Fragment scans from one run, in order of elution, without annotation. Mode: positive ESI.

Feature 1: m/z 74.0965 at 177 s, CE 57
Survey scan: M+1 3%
mz 57.070 abund 5
mz 74.096 abund 100

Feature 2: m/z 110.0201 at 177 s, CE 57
mz 58.070 abund 45
mz 72.938 abund 5
mz 82.070 abund 24
mz 85.031 abund 5
mz 87.004 abund 18
mz 100.081 abund 100
mz 107.098 abund 6

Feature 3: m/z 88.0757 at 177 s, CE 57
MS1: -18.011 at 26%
mz 70.065 abund 18
mz 88.076 abund 100

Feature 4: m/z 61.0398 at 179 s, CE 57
mz 55.604 abund 1
mz 56.322 abund 1
mz 56.895 abund 1
mz 61.040 abund 100

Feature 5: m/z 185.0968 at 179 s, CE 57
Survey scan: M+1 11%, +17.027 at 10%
mz 57.935 abund 10
mz 58.070 abund 11
mz 58.943 abund 5
mz 82.070 abund 3
mz 100.081 abund 19
mz 110.065 abund 100
mz 110.076 abund 14
mz 114.956 abund 6
mz 115.964 abund 5
mz 116.972 abund 17
mz 117.980 abund 12
mz 132.967 abund 4
mz 161.969 abund 6

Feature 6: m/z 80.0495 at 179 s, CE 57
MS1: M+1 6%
mz 53.039 abund 4
mz 80.049 abund 100

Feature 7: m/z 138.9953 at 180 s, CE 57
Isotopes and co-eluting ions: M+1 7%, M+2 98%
mz 56.942 abund 90
mz 72.945 abund 39
mz 113.964 abund 100

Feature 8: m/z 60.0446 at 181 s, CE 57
mz 60.045 abund 100
mz 60.081 abund 5

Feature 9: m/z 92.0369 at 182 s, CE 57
mz 52.018 abund 100
mz 82.795 abund 65

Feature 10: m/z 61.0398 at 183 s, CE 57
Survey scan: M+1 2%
mz 61.040 abund 100

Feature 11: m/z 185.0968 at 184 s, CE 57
mz 57.935 abund 20
mz 58.070 abund 7
mz 58.943 abund 13
mz 75.946 abund 6
mz 98.962 abund 5
mz 100.080 abund 10
mz 110.065 abund 100
mz 114.956 abund 18
mz 115.964 abund 12
mz 116.972 abund 45
mz 117.980 abund 32
mz 132.967 abund 9
mz 133.974 abund 4
mz 139.988 abund 5
mz 161.969 abund 15

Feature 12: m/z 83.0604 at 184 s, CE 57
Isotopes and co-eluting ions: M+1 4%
mz 56.050 abund 2
mz 83.060 abund 100

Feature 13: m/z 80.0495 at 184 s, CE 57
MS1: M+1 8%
mz 53.039 abund 4
mz 80.050 abund 100

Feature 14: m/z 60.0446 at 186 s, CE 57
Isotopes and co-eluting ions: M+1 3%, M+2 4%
mz 55.105 abund 1
mz 60.045 abund 100

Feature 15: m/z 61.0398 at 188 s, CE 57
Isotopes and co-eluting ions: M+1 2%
mz 57.314 abund 2
mz 61.040 abund 100

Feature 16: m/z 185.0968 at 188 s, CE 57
mz 56.942 abund 4
mz 57.935 abund 45
mz 58.943 abund 27
mz 63.006 abund 4
mz 69.993 abund 4
mz 75.945 abund 17
mz 83.982 abund 4
mz 92.948 abund 4
mz 98.961 abund 9
mz 100.080 abund 7
mz 110.065 abund 40
mz 110.076 abund 7
mz 114.956 abund 49
mz 115.964 abund 26
mz 116.972 abund 100
mz 117.980 abund 59
mz 132.966 abund 26
mz 133.974 abund 12
mz 139.988 abund 14
mz 140.996 abund 5
mz 143.959 abund 6
mz 149.071 abund 6
mz 161.970 abund 31

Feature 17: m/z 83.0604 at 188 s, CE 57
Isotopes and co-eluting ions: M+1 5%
mz 56.050 abund 3
mz 83.060 abund 100

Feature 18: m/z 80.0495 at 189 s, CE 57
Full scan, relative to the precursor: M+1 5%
mz 53.039 abund 4
mz 80.049 abund 100

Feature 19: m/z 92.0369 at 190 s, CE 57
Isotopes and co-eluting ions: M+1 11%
mz 52.018 abund 100
mz 68.668 abund 57
mz 69.882 abund 64
mz 82.852 abund 55

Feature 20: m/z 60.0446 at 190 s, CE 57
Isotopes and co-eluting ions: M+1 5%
mz 50.303 abund 1
mz 60.045 abund 100

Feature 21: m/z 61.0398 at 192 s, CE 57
mz 61.040 abund 100

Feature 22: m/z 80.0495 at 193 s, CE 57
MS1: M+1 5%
mz 53.039 abund 3
mz 80.049 abund 100

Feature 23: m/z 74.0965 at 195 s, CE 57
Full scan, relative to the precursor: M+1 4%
mz 57.070 abund 5
mz 74.096 abund 100

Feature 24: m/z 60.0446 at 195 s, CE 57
mz 60.045 abund 100
mz 60.081 abund 6

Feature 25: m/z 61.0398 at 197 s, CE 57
mz 54.390 abund 2
mz 61.040 abund 100

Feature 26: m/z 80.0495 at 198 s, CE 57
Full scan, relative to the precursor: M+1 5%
mz 53.039 abund 4
mz 80.049 abund 100

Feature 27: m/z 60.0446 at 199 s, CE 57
mz 56.938 abund 1
mz 60.045 abund 100

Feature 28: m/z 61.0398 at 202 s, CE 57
mz 61.040 abund 100

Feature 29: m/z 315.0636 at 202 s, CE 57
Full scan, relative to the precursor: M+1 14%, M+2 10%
mz 56.943 abund 8
mz 72.937 abund 45
mz 83.049 abund 10
mz 89.964 abund 11
mz 90.948 abund 16
mz 95.994 abund 4
mz 101.963 abund 10
mz 115.943 abund 5
mz 126.021 abund 5
mz 127.007 abund 4
mz 144.995 abund 7
mz 161.985 abund 9
mz 162.021 abund 16
mz 163.006 abund 8
mz 184.006 abund 20
mz 202.016 abund 6
mz 226.016 abund 36
mz 234.042 abund 6
mz 244.027 abund 15
mz 274.037 abund 37
mz 292.047 abund 100
mz 315.063 abund 7

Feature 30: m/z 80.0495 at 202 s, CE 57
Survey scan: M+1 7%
mz 53.039 abund 3
mz 80.049 abund 100

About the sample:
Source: Homo sapiens
Mass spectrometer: Thermo Q Exactive HF hybrid Orbitrap
Strain: A549
Material: A549 cells
Treatment: mock infection (DMEM only)
Time: 4 days
This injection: genotype: Human
Project: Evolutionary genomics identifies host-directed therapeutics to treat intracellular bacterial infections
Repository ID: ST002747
